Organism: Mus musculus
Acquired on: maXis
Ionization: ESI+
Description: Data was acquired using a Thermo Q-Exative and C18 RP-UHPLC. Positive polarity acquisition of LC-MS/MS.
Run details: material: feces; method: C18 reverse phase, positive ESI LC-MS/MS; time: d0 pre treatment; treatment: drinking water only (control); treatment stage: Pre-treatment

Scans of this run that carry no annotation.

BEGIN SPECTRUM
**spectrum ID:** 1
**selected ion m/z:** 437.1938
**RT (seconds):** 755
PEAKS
    72.9192 (125)
    125.0902 (127)
    132.9886 (114)
    145.0572 (140)
    147.0778 (112)
    155.0374 (106)
    162.9976 (255)
    178.9813 (127)
    188.1571 (114)
    188.9898 (110)
    214.2623 (112)
    221.1370 (117)
    230.9964 (114)
    233.0706 (110)
    237.1154 (106)
    244.0717 (117)
    247.0592 (104)
    249.1415 (121)
    304.1288 (112)
    314.1707 (138)
    322.1524 (110)
    323.9604 (121)
    325.2156 (319)
    430.3824 (142)
    434.2139 (130)
    435.2461 (121)
    435.3332 (158)
    437.1949 (999)
END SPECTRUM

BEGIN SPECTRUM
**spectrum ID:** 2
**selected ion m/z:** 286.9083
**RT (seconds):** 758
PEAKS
    115.9647 (165)
    117.9624 (278)
    133.9716 (176)
    174.8661 (178)
    192.8736 (470)
    194.8686 (287)
    202.8702 (265)
    210.8828 (999)
    212.8799 (183)
    213.8764 (194)
    215.8880 (190)
    216.8915 (133)
    217.8875 (170)
    220.8690 (226)
    221.8778 (176)
    222.8645 (131)
    228.8937 (325)
    229.8975 (140)
    230.8899 (517)
    233.8968 (246)
    234.8493 (133)
    235.8959 (287)
    237.8946 (126)
    238.8784 (158)
    240.2655 (144)
    240.8808 (163)
    251.9114 (142)
    256.8915 (210)
END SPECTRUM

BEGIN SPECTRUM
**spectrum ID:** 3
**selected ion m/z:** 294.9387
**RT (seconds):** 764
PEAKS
    92.9836 (93)
    105.0753 (132)
    115.9639 (999)
    116.9687 (92)
    117.9594 (636)
    118.9649 (95)
    119.9587 (175)
    123.0795 (87)
    132.9427 (82)
    133.9754 (188)
    151.1120 (85)
    155.8007 (92)
    158.9660 (286)
    169.9933 (108)
    172.0810 (83)
    178.0835 (93)
    185.1478 (117)
    191.0615 (103)
    195.9589 (83)
    198.1327 (115)
    198.9591 (127)
    211.9483 (95)
    229.0005 (93)
    229.1148 (87)
    229.9570 (117)
    231.9533 (112)
    247.9659 (115)
    254.2866 (180)
END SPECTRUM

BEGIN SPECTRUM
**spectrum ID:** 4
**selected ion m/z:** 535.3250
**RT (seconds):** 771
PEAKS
    145.0310 (74)
    146.9143 (86)
    160.9920 (77)
    162.9983 (121)
    170.0502 (77)
    172.8563 (71)
    207.8869 (78)
    213.8828 (74)
    239.0446 (81)
    245.0756 (89)
    246.0008 (91)
    246.0725 (95)
    252.9588 (79)
    254.0476 (84)
    258.0621 (70)
    268.9397 (92)
    271.1153 (74)
    299.1945 (98)
    301.2105 (116)
    329.2376 (100)
    355.2603 (85)
    360.1704 (85)
    369.2171 (75)
    421.2260 (72)
    450.2282 (95)
    494.2018 (78)
    533.3528 (75)
    535.3227 (999)
END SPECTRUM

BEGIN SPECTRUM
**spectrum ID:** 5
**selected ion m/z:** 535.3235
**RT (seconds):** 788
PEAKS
    89.0600 (82)
    90.9761 (84)
    158.9635 (88)
    162.9954 (78)
    183.0687 (107)
    189.0832 (98)
    195.1199 (90)
    214.0872 (77)
    230.0884 (91)
    231.0907 (75)
    233.0705 (79)
    235.0189 (90)
    247.1036 (100)
    253.0926 (82)
    255.0127 (102)
    256.9848 (87)
    262.0093 (98)
    280.0096 (77)
    292.1642 (87)
    301.2038 (221)
    350.2358 (81)
    401.1327 (79)
    425.1427 (75)
    491.1899 (115)
    493.3158 (78)
    518.9314 (81)
    533.3648 (75)
    535.3224 (999)
END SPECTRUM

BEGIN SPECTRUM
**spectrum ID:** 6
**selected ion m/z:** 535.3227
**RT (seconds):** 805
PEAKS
    116.1491 (79)
    153.1475 (84)
    158.9684 (85)
    172.0579 (87)
    195.2337 (96)
    217.1111 (84)
    228.9769 (99)
    230.8972 (94)
    235.0206 (110)
    239.0576 (97)
    244.9053 (85)
    267.0465 (79)
    267.0790 (93)
    278.1879 (97)
    301.2279 (81)
    302.2153 (85)
    315.1870 (79)
    319.2232 (84)
    330.1013 (82)
    355.2574 (94)
    369.2220 (117)
    375.2590 (85)
    397.4514 (84)
    437.8471 (97)
    458.3011 (140)
    459.8183 (94)
    490.3264 (114)
    535.3239 (999)
END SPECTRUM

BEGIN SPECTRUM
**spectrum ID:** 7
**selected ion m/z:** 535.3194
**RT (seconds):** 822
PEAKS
    74.8843 (71)
    90.9762 (119)
    132.9906 (100)
    156.0734 (100)
    170.9897 (81)
    195.0911 (90)
    199.0539 (92)
    204.0351 (79)
    212.0982 (112)
    228.1283 (103)
    233.0761 (101)
    253.1355 (101)
    260.0907 (78)
    285.0806 (82)
    299.0359 (73)
    301.2107 (106)
    301.2470 (111)
    302.9297 (100)
    315.1990 (89)
    320.9324 (81)
    359.1595 (81)
    366.1707 (119)
    399.1079 (73)
    449.2053 (163)
    461.3170 (97)
    496.8917 (87)
    533.3788 (82)
    535.3232 (999)
END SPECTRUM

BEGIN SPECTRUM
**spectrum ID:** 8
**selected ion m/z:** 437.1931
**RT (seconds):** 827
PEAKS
    126.0885 (128)
    137.0124 (98)
    147.0853 (108)
    158.9633 (114)
    163.0037 (177)
    177.9644 (94)
    201.0398 (112)
    217.0553 (122)
    223.1128 (108)
    231.0883 (116)
    233.0012 (94)
    233.1317 (145)
    235.0174 (116)
    240.1314 (102)
    257.0577 (126)
    274.9955 (92)
    283.0948 (98)
    300.1382 (112)
    303.1316 (108)
    303.1559 (98)
    305.0452 (110)
    323.1884 (100)
    327.2312 (175)
    345.2309 (133)
    373.2397 (165)
    434.3761 (110)
    435.2217 (112)
    437.1939 (999)
END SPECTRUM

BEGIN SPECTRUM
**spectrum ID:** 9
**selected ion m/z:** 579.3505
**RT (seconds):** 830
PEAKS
    95.0849 (113)
    181.0832 (105)
    184.8938 (111)
    203.1053 (107)
    215.0709 (103)
    215.9844 (95)
    217.0462 (119)
    245.0573 (99)
    249.7695 (123)
    251.1288 (101)
    259.1334 (105)
    262.8621 (113)
    272.8894 (101)
    301.2099 (103)
    304.0821 (107)
    309.1032 (97)
    327.2219 (394)
    327.2679 (119)
    343.2319 (115)
    367.1501 (131)
    370.0814 (101)
    394.1641 (127)
    397.1218 (103)
    398.9939 (95)
    412.0521 (146)
    441.1345 (138)
    532.1369 (103)
    579.3519 (999)
END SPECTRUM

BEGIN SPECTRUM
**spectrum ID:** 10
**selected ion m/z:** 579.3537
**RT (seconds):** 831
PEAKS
    119.0882 (128)
    158.9634 (126)
    190.8998 (92)
    209.0184 (92)
    229.0882 (111)
    255.0634 (93)
    273.1757 (128)
    277.0633 (99)
    328.2321 (138)
    330.1227 (93)
    337.0944 (88)
    342.2089 (95)
    343.2235 (171)
    351.2185 (88)
    355.0738 (92)
    358.8259 (133)
    372.0580 (119)
    373.2266 (129)
    385.2174 (104)
    400.0834 (92)
    415.2713 (92)
    443.1572 (90)
    444.1457 (92)
    445.1234 (106)
    515.0573 (99)
    525.2859 (108)
    577.2856 (122)
    579.3495 (999)
END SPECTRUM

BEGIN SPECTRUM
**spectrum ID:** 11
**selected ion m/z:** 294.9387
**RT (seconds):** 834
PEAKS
    115.9648 (999)
    116.9709 (102)
    117.9601 (588)
    118.9618 (89)
    119.9538 (164)
    121.9618 (102)
    133.9747 (173)
    135.9280 (120)
    135.9672 (94)
    148.9645 (87)
    150.9583 (94)
    158.9640 (100)
    172.0917 (104)
    174.1397 (114)
    185.1319 (87)
    187.0274 (107)
    188.0783 (102)
    191.1414 (104)
    215.0974 (84)
    229.9624 (89)
    231.9463 (85)
    235.0831 (125)
    236.2288 (91)
    238.1208 (113)
    247.9649 (89)
    254.1501 (85)
    263.1331 (109)
    293.2487 (125)
END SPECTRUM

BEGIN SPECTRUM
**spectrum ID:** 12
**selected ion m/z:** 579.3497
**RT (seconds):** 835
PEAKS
    166.0997 (126)
    167.9985 (162)
    176.0363 (160)
    199.0687 (147)
    220.0028 (180)
    220.9326 (162)
    221.0095 (126)
    233.0861 (136)
    237.1096 (131)
    244.9520 (124)
    262.8591 (124)
    264.9356 (131)
    275.1306 (167)
    279.0155 (165)
    289.1271 (129)
    299.1854 (142)
    319.0347 (131)
    327.2287 (232)
    367.1771 (136)
    373.2358 (175)
    409.2326 (188)
    423.8173 (124)
    423.9773 (193)
    447.1763 (124)
    464.2825 (129)
    549.3102 (139)
    577.3809 (134)
    579.3514 (999)
END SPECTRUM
